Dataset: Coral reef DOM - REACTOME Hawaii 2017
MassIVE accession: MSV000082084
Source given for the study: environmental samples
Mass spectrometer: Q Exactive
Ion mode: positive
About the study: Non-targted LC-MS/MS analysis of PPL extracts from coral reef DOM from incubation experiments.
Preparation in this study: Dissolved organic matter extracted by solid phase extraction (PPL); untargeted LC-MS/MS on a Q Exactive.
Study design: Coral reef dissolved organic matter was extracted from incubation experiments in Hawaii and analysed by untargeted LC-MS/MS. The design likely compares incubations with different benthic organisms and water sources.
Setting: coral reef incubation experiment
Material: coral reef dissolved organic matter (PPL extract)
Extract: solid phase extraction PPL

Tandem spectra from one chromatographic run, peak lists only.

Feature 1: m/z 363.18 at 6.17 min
107.0853 23
145.1010 22
157.1014 24
171.1166 26
183.1166 24
225.1276 21
239.1434 22
257.1170 23
257.1533 31
271.1330 23
271.1683 27
281.1531 30
285.1482 25
299.1270 41
299.1635 54
303.1585 27
317.1382 31
317.1752 46
327.1591 39
345.1324 40
345.1703 80
363.1804 100

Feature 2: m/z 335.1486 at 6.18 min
157.1017 22
159.1168 21
171.1170 17
173.0962 17
185.1328 17
187.1111 18
201.1281 18
215.1064 20
225.1278 15
229.1227 31
243.1378 34
257.1169 18
271.1326 39
271.1689 24
275.1274 21
289.1432 51
289.1788 16
299.1268 23
299.1635 20
317.1379 53
317.1742 34
335.1478 100

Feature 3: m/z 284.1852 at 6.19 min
85.0285 11
95.0855 14
97.0648 10
107.0855 10
121.0646 9
125.0961 22
137.0963 29
139.0754 10
153.0914 8
155.1069 9
161.0965 14
163.0752 14
179.1065 22
181.0861 9
193.1221 8
197.1174 17
203.1068 8
221.1179 43
239.1277 100
249.1486 10
267.1235 8
267.1587 10

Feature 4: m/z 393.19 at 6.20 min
119.0855 39
157.1010 40
171.1173 47
173.0967 40
225.1281 45
241.1217 39
255.1373 39
283.1320 42
283.1689 42
301.1424 58
311.1275 46
311.1631 59
315.1210 49
315.1583 53
329.1383 61
329.1744 74
347.1483 58
357.1366 42
357.1675 52
375.1393 87
375.1835 80
393.1918 100

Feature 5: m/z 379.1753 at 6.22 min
157.1013 25
171.1166 21
173.0956 25
187.1104 21
217.1235 22
241.1225 22
255.1388 25
259.1333 21
269.1534 29
273.1480 27
283.1322 23
287.1275 22
287.1631 30
297.1472 33
301.1428 34
315.1584 55
333.1316 21
333.1695 44
343.1537 54
361.1270 29
361.1649 59
379.1745 100

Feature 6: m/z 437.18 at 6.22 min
89.0596 28
93.0698 25
107.0855 29
109.0647 29
133.1010 25
135.0805 24
143.1179 29
157.1016 27
161.0960 26
171.1167 30
175.0756 24
199.1115 24
281.1516 28
313.1429 35
327.1589 35
355.1559 39
373.1635 36
377.1606 28
391.1768 28
401.1541 36
419.1660 40
437.1800 100

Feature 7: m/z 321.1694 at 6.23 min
119.0856 19
129.0183 37
159.1170 17
171.1173 20
173.0961 19
187.1119 19
201.1275 20
205.1231 17
215.1075 17
215.1440 18
229.1221 20
229.1589 18
243.1382 26
257.1167 25
257.1538 52
261.1489 23
275.1289 19
275.1643 33
285.1485 34
303.1229 26
303.1592 67
321.1696 100

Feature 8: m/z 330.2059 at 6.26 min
84.0810 8
95.0856 1
99.0440 1
102.0914 16
107.0490 2
107.0854 2
121.1011 1
135.0805 18
167.1070 1
173.0961 1
207.1379 2
231.1395 1
249.1485 3
263.1275 1
267.1380 7
267.1608 2
272.2018 3
277.1418 2
295.1200 1
295.1528 4
313.1629 2
330.2054 100

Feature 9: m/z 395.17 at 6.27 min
95.0492 53
95.0855 39
107.0856 32
133.1015 35
165.0911 70
166.0946 34
173.0965 37
203.1068 32
213.1286 32
229.1218 35
243.1387 37
271.1331 44
285.1487 57
299.1273 37
303.1587 36
313.1428 59
317.1389 33
331.1536 78
349.1644 34
359.1489 57
377.1583 85
395.1736 100

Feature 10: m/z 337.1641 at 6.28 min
107.0857 32
109.1015 27
133.1016 40
145.1014 29
157.1011 27
161.0962 26
171.1167 33
185.1325 32
199.1121 28
213.1273 33
217.1223 31
227.1421 29
231.1381 40
245.1538 38
255.1380 41
259.1327 39
273.1482 74
277.1427 29
291.1582 49
301.1426 60
319.1534 90
337.1638 100

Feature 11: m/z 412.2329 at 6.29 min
83.0493 93
93.0699 15
95.0491 55
95.0855 22
97.0648 17
99.0441 23
115.0755 62
137.0963 28
143.0704 36
165.0911 100
177.1274 18
195.1378 17
212.1282 15
230.1389 48
252.1594 41
270.1699 74
331.1539 19
349.1655 16
359.1483 17
377.1595 31
394.2247 17
395.1699 18

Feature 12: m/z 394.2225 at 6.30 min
83.0494 4
93.0700 13
95.0492 64
95.0856 25
107.0856 4
119.0857 4
123.0805 5
137.0962 25
154.1228 5
165.0912 100
200.2017 5
212.1285 15
230.1390 30
291.1954 3
313.1427 5
331.1565 6
341.1381 4
359.1491 11
359.1861 3
376.1789 4
376.2139 4
377.1587 12

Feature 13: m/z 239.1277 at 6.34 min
85.0285 91
95.0855 46
97.0648 36
107.0855 50
109.0648 16
113.0962 16
121.0648 26
125.0961 100
137.0961 91
139.0753 41
153.0909 26
155.1068 24
161.0962 47
163.0755 39
179.1067 64
181.0859 18
193.1222 17
194.1176 16
197.1173 33
203.1067 27
221.1174 69
239.1281 63

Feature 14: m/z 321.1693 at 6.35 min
107.0855 18
119.0857 19
129.0183 51
133.1012 19
145.1012 20
157.0138 21
157.1014 22
173.0962 26
173.1325 19
175.1125 18
187.1124 19
215.1064 24
219.1016 19
229.1228 21
243.1376 28
257.1178 22
257.1537 43
275.1645 35
285.1483 41
303.1236 20
303.1591 69
321.1691 100

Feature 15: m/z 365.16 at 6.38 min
145.1011 21
157.1011 20
159.1172 20
171.1172 21
173.0970 20
199.1120 22
241.1226 31
255.1384 26
257.1539 22
259.1327 30
273.1491 28
283.1330 24
287.1282 20
301.1432 45
301.1793 25
305.1385 22
319.1537 31
329.1443 29
329.1758 29
347.1487 44
347.1864 36
365.1563 100

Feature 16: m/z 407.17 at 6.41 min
107.0854 19
119.0853 20
123.0803 18
157.1012 18
159.1167 18
171.1168 20
255.1372 25
269.1532 24
283.1319 21
297.1468 20
301.1432 22
311.1271 18
315.1589 21
325.1429 28
329.1386 23
343.1543 42
343.1917 24
361.1649 26
371.1456 32
389.1550 42
389.2058 24
407.1670 100

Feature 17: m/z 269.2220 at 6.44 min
83.0856 6
100.1121 27
107.0855 7
124.1122 12
125.0963 4
135.0805 5
152.1071 25
153.0912 4
170.1177 100
252.1958 37
269.2221 50

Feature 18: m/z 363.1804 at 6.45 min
131.0851 17
145.1011 17
157.1009 23
187.1118 16
197.1324 17
215.1066 16
239.1436 16
243.1387 23
257.1534 21
267.1377 16
271.1328 16
271.1679 17
281.1532 20
285.1478 22
299.1274 17
299.1634 46
317.1378 24
317.1750 42
327.1591 31
345.1324 31
345.1700 65
363.1796 100

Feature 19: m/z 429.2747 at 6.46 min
79.0546 6
81.0701 6
82.0653 9
84.0809 5
91.0544 6
93.0698 6
96.0809 7
105.0696 6
117.0545 6
117.0698 7
131.0858 6
202.1587 9
216.1744 6
232.1340 6
250.1436 15
261.1958 24
275.2113 9
313.2265 6
352.2270 7
370.2376 6
411.2651 15
429.2759 100

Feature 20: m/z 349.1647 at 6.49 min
107.0857 16
145.1015 16
157.1012 17
173.0964 16
183.1169 19
197.1327 18
201.0914 16
213.1282 16
225.1270 19
229.1221 25
243.1374 28
257.1529 28
267.1379 23
271.1329 24
285.1484 50
289.1433 21
303.1585 39
313.1431 38
313.1797 17
331.1537 62
331.1910 24
349.1643 100

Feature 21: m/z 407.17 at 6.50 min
89.0598 19
93.0700 17
95.0491 17
117.0546 20
123.0804 17
199.1121 17
255.1388 19
283.1329 18
283.1695 17
297.1480 19
315.1594 18
325.1428 21
325.1801 19
343.1548 31
343.1919 23
353.1752 17
361.1646 28
371.1496 28
371.1880 22
389.1537 37
389.2042 30
407.1687 100

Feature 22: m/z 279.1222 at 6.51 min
99.0443 8
109.0649 7
121.0285 18
121.0646 11
123.0805 18
145.1014 7
149.0237 9
157.0860 9
165.0547 100
173.0960 11
173.1326 7
191.1063 9
205.1225 7
215.1069 9
219.0565 7
219.1020 12
219.1373 12
233.1164 9
233.1533 9
261.1119 13
261.1473 16
279.1223 42

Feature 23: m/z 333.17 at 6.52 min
133.1011 23
145.1010 26
157.1019 26
161.0963 20
171.1169 27
173.0962 21
183.1160 20
185.1329 23
187.1129 22
199.1120 30
213.1280 24
227.1077 20
227.1426 28
241.1219 26
269.1530 48
273.1478 20
287.1281 22
287.1639 41
297.1478 24
315.1227 33
315.1587 69
333.1700 100

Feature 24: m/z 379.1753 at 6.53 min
119.0852 19
133.1013 20
159.1171 19
169.0996 18
171.1166 23
185.1325 19
187.1120 18
199.1121 20
229.1230 20
241.1216 19
255.1381 28
269.1532 28
273.1475 17
287.1630 19
297.1473 34
301.1426 29
315.1586 58
325.1440 21
333.1693 39
343.1546 39
361.1649 55
379.1745 100

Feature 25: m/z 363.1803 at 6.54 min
119.0856 18
145.1012 18
157.1013 19
171.1172 19
197.1328 17
225.1277 19
229.1224 19
243.1383 21
253.1573 17
257.1530 27
267.1374 18
271.1693 24
281.1537 22
285.1483 27
299.1277 21
299.1639 51
303.1588 21
317.1385 18
317.1752 31
327.1594 40
345.1703 64
363.1801 100

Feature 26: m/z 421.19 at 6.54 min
107.0858 23
109.0647 20
119.0857 20
129.0183 26
135.0803 19
145.1011 19
171.1165 22
225.1270 21
255.1376 22
269.1524 19
283.1320 19
311.1653 23
315.1573 19
339.1592 31
343.1568 22
346.8532 20
357.1703 35
375.1809 21
385.1610 31
388.8630 18
403.1765 46
421.1865 100

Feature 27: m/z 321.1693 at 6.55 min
107.0856 17
119.0855 17
145.1012 18
157.1014 16
159.1169 20
171.1163 19
173.0960 23
187.1116 17
201.1278 19
229.1226 18
229.1583 20
239.1431 17
243.1380 28
257.1166 17
257.1535 43
261.1483 25
275.1276 20
275.1641 39
285.1481 27
303.1226 17
303.1586 64
321.1691 100

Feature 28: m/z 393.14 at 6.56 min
109.0648 4
119.0856 4
129.0182 4
133.1015 5
157.1012 4
171.1167 4
185.1324 5
217.1228 4
255.1371 5
269.1543 6
287.1633 4
311.1638 6
315.1594 5
329.1376 4
329.1743 9
339.1584 5
347.1527 5
347.1828 5
357.1697 6
375.1365 7
375.1835 10
393.1400 100

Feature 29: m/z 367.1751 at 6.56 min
83.0493 51
107.0855 39
109.0648 53
133.1014 38
159.1169 40
173.0969 39
187.1120 39
203.1075 39
215.1071 38
229.1224 37
243.1374 59
261.1487 43
271.1330 56
285.1480 58
289.1434 39
303.1583 100
307.1526 44
321.1694 62
331.1533 84
331.1899 41
349.1653 73
367.1720 84

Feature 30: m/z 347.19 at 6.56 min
93.0699 25
95.0854 27
107.0858 29
119.0859 27
133.1015 26
157.1015 26
159.1170 25
173.0962 25
183.1175 29
199.1113 23
209.1326 29
241.1216 23
255.1383 37
269.1530 24
283.1325 34
283.1654 38
301.1435 57
301.1794 35
311.1639 29
329.1391 45
329.1750 61
347.1871 100

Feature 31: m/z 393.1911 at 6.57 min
119.0853 27
129.0180 39
145.1016 32
183.1169 26
185.1327 32
187.1111 29
199.1120 29
255.1381 30
269.1533 31
283.1325 26
283.1679 36
297.1486 28
301.1423 30
311.1634 36
329.1376 40
329.1744 57
347.1463 28
347.1868 29
357.1699 51
375.1367 41
375.1833 63
393.1899 100

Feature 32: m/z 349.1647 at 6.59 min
107.0857 19
157.1012 19
161.0966 21
171.1169 20
173.0967 19
197.1325 21
203.1064 20
215.1073 19
225.1278 24
229.1225 26
239.1430 20
243.1380 30
257.1541 29
267.1375 22
271.1331 19
285.1480 44
299.1006 31
303.1582 42
313.1430 28
331.1538 58
331.1901 23
349.1638 100

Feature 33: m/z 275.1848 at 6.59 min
81.0701 13
85.1013 21
95.0856 15
97.0648 13
101.0596 9
109.0648 12
109.1012 9
111.0440 9
113.0598 9
113.0961 29
119.0856 10
123.0803 8
125.0598 8
129.0546 15
137.0598 10
155.1068 9
161.1326 14
175.1484 11
193.1588 77
203.1433 12
221.1538 100
239.1643 48

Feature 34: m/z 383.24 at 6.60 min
81.0700 92
93.0699 76
99.0804 65
105.0699 60
107.0857 58
117.0697 52
119.0858 63
129.0700 66
133.1011 77
143.0856 61
145.1013 60
155.0856 58
157.1012 79
159.1169 60
171.1167 58
179.1069 52
195.1169 61
197.1331 52
221.1334 100
239.1437 55
279.1734 64
297.1844 93

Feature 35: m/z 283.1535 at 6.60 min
107.0856 46
111.0805 27
113.0597 51
119.0856 18
123.0802 20
125.0961 68
137.0963 17
153.0911 22
155.1066 18
163.1119 28
165.0913 17
177.1276 18
181.0860 100
181.1221 39
205.1225 35
207.1014 28
219.1384 21
223.1328 80
225.1122 42
247.1327 29
265.1433 64
283.1535 35

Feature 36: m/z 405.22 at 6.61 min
109.0648 8
119.0854 10
157.1011 10
161.0959 9
171.1169 9
183.1166 10
197.1329 8
225.1278 9
281.1529 11
295.1684 13
299.1634 10
313.1433 9
313.1794 9
323.1634 12
327.1590 8
341.1744 17
359.1482 10
359.1868 9
367.2094 20
369.1698 18
387.1813 21
405.2261 100

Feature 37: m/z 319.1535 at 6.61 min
107.0855 15
119.0857 18
145.1018 17
157.1015 17
159.0805 13
171.1165 13
173.0963 16
185.0964 14
185.1328 13
199.1118 14
213.1274 26
227.1430 18
241.1215 19
255.1377 30
259.1326 17
273.1484 33
283.1360 15
283.1685 14
287.1017 29
301.1432 52
301.1794 22
319.1538 100

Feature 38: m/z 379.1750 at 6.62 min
109.0648 19
119.0853 20
121.1011 19
157.1017 21
171.1167 18
173.0955 22
185.1322 17
199.1119 18
213.1274 17
227.1427 18
255.1374 32
269.1528 30
273.1486 22
287.1281 20
287.1638 26
297.1477 33
301.1432 26
315.1584 46
333.1700 39
343.1541 46
361.1648 65
379.1740 100

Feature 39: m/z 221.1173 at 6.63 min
83.0493 15
85.0285 38
105.0698 3
133.1013 5
137.0599 4
137.0962 26
146.0723 3
161.0963 100
163.0754 15
165.0548 54
175.1118 4
203.1067 49
221.1168 18

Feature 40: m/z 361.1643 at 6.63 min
107.0855 5
109.0651 4
129.0182 100
131.0859 4
157.1013 6
171.1173 5
173.0956 6
183.1172 4
185.0810 45
241.1225 5
251.1431 5
255.1378 7
269.1534 8
283.1330 5
297.1485 12
301.1434 7
315.1591 12
325.1431 7
325.1815 4
343.1543 17
343.1920 6
361.1646 47

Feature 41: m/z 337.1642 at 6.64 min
149.0965 25
157.1015 25
159.1170 32
171.1172 30
173.0958 31
173.1327 25
185.1328 27
199.1111 25
203.1073 28
213.1274 29
217.1230 29
227.1437 28
231.1379 36
245.1536 36
255.1379 36
259.1324 36
273.1486 71
277.1425 26
291.1588 58
301.1430 51
319.1538 95
337.1635 100

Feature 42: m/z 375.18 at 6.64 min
119.0854 14
133.1011 13
143.0857 15
145.1008 14
157.1015 21
173.0962 13
177.0912 12
187.1117 13
209.1328 14
213.1280 12
241.1222 14
255.1380 13
269.1537 23
283.1688 17
311.1640 28
315.1586 14
329.1379 15
329.1743 28
339.1602 16
357.1325 18
357.1704 42
375.1806 100

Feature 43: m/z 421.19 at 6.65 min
89.0597 33
95.0491 17
105.0701 19
117.0548 41
123.0802 19
133.0859 20
147.0804 18
157.1012 20
173.0962 19
192.0330 23
199.1115 17
211.1119 20
215.1064 19
297.1482 19
311.1655 23
315.1585 18
343.1554 21
357.1701 36
375.1794 27
385.1653 22
403.1718 44
421.1845 100

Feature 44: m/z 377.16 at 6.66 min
93.0702 16
95.0857 15
107.0853 16
109.0649 29
121.1012 15
123.0805 22
145.1009 15
157.1017 18
159.1173 16
161.0962 15
171.1173 20
183.1163 15
225.1281 15
285.1485 19
291.1952 42
313.1422 25
313.1794 26
331.1538 30
341.1409 16
359.1487 29
359.1852 24
377.1576 100

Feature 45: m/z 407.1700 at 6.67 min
81.0700 19
89.0598 78
117.0547 62
133.0861 46
133.1012 20
171.1164 22
269.1527 20
297.1478 24
301.1422 19
311.1637 18
315.1582 26
325.1427 19
325.1791 18
329.1374 24
343.1527 31
343.1905 22
361.1630 21
371.1488 23
371.1884 24
389.1555 40
389.1995 20
407.1673 100

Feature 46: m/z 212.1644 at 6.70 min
79.0544 8
81.0701 31
83.0857 29
93.0699 32
95.0855 13
97.0649 12
97.1012 4
100.0756 7
107.0856 22
109.1011 12
111.0808 15
121.1009 13
135.1170 8
149.1326 65
159.1171 13
166.1591 83
167.1433 20
177.1274 8
184.1697 12
194.1171 14
194.1538 12
212.1647 100

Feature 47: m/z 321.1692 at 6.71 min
107.0856 16
109.0647 17
119.0856 16
145.1008 19
157.1010 18
159.1169 23
161.0960 17
173.0959 19
173.1324 17
175.1120 18
201.1271 19
215.1077 16
215.1432 21
229.1228 20
243.1386 20
257.1534 46
261.1489 27
275.1644 40
285.1486 26
303.1224 20
303.1588 59
321.1692 100

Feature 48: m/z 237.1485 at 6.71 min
93.0698 3
95.0493 3
99.0442 4
109.0649 5
121.0648 5
121.1011 4
131.0856 5
133.1010 4
135.0805 6
137.0599 5
139.0753 4
149.0961 3
159.1169 24
163.0753 8
163.1118 4
173.1327 4
177.0912 4
177.1272 9
181.0860 13
191.1432 5
219.1380 10
237.1485 100

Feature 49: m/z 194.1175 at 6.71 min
94.0650 2
107.0489 1
120.0808 2
121.0647 1
121.0885 1
122.0964 18
135.0441 17
138.0548 1
149.0598 2
150.0550 8
150.1280 1
164.0711 1
165.0786 20
166.0863 10
194.1176 100

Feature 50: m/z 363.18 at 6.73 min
107.0856 17
109.0649 16
119.0858 17
157.1013 19
171.1170 20
173.0958 17
211.1124 17
215.1073 17
229.1220 18
243.1389 17
257.1534 22
267.1378 18
271.1692 23
281.1531 23
285.1487 23
299.1634 50
303.1580 22
317.1745 36
327.1591 27
345.1324 21
345.1700 66
363.1800 100

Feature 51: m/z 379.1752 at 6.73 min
107.0856 21
109.0650 23
133.1012 22
145.1015 22
157.1011 28
171.1169 22
173.0956 24
185.1325 23
187.1116 20
213.1269 28
241.1216 21
255.1377 34
269.1533 33
287.1648 22
297.1480 34
301.1432 26
315.1587 51
319.1542 19
333.1691 29
343.1540 45
361.1648 63
379.1745 100

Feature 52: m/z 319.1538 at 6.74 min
129.0182 16
145.1011 12
157.1016 15
159.1164 13
161.0958 13
171.1172 17
185.1331 12
199.1112 14
203.1081 14
213.1275 21
227.1426 19
231.1386 15
241.1226 17
245.1528 13
255.1376 27
259.1351 15
273.1490 33
283.1328 12
283.1660 13
301.1429 48
301.1797 22
319.1533 100

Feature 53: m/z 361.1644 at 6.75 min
91.0543 6
129.0182 100
133.1011 5
157.0131 6
157.1015 5
161.0963 5
185.0809 54
209.1329 5
237.1278 6
241.1224 5
251.1426 5
255.1380 7
269.1530 9
283.1324 6
297.1478 12
297.1841 5
301.1427 5
315.1584 14
325.1427 8
343.1539 18
343.1910 9
361.1641 52

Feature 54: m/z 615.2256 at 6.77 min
88.0216 100
124.0395 6
180.0144 4
292.1396 30
445.1834 5
481.2035 13

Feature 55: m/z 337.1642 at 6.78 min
83.0493 26
95.0856 27
107.0858 29
119.0855 31
145.1017 28
157.1008 32
171.1166 36
173.0960 27
185.1327 34
213.1281 30
217.1231 32
227.1425 37
231.1382 41
245.1544 43
255.1380 35
259.1329 48
273.1484 77
291.1584 58
301.1430 60
319.1536 91
319.1910 30
337.1633 100

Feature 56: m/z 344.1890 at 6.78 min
83.0493 59
88.0216 6
112.1121 10
135.1169 5
157.1042 6
166.1597 7
167.0890 9
187.1146 5
198.1313 77
200.1465 9
212.1651 7
216.1419 100
244.1370 16
255.1750 5
262.1471 72
273.1848 12
291.1593 6
291.1953 8
309.1693 8
309.2056 14
326.1789 6
344.1880 9

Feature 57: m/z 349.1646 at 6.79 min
135.0801 15
145.1012 18
159.1166 17
161.0961 15
171.1169 17
173.1326 16
225.1271 17
229.1230 19
239.1425 15
243.1382 21
257.1536 24
271.1326 23
285.1480 42
285.1837 24
289.1432 16
303.1587 40
313.1426 30
313.1790 18
317.0951 36
331.1532 51
331.1905 28
349.1636 100

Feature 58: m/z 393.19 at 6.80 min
107.0856 23
109.0649 24
119.0856 25
129.0183 44
131.0857 23
145.1011 24
171.1171 24
173.0961 26
185.0809 27
229.1228 25
241.1223 25
255.1374 25
269.1534 29
297.1488 29
311.1639 34
315.1588 31
329.1379 25
329.1747 52
347.1865 30
357.1707 36
375.1814 56
393.1906 100

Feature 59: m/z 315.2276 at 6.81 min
81.0700 16
95.0856 21
99.0553 33
101.0710 100
102.0552 11
107.0854 8
119.0811 23
137.1328 9
144.0656 9
145.0608 27
161.1325 13
179.1432 15
196.1695 21
208.1696 13
214.1803 26
269.1535 8
279.2061 21
280.1904 93
297.1487 7
297.2168 93
298.2008 64
315.2284 87

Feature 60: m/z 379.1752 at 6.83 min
107.0855 21
109.0650 21
119.0859 31
133.1013 20
145.1010 21
159.1172 20
171.1165 24
213.1277 21
217.1229 20
241.1223 20
255.1375 34
259.1327 22
269.1535 30
273.1494 21
297.1484 32
301.1425 26
315.1588 39
319.1529 28
333.1692 38
343.1542 35
361.1650 62
379.1745 100
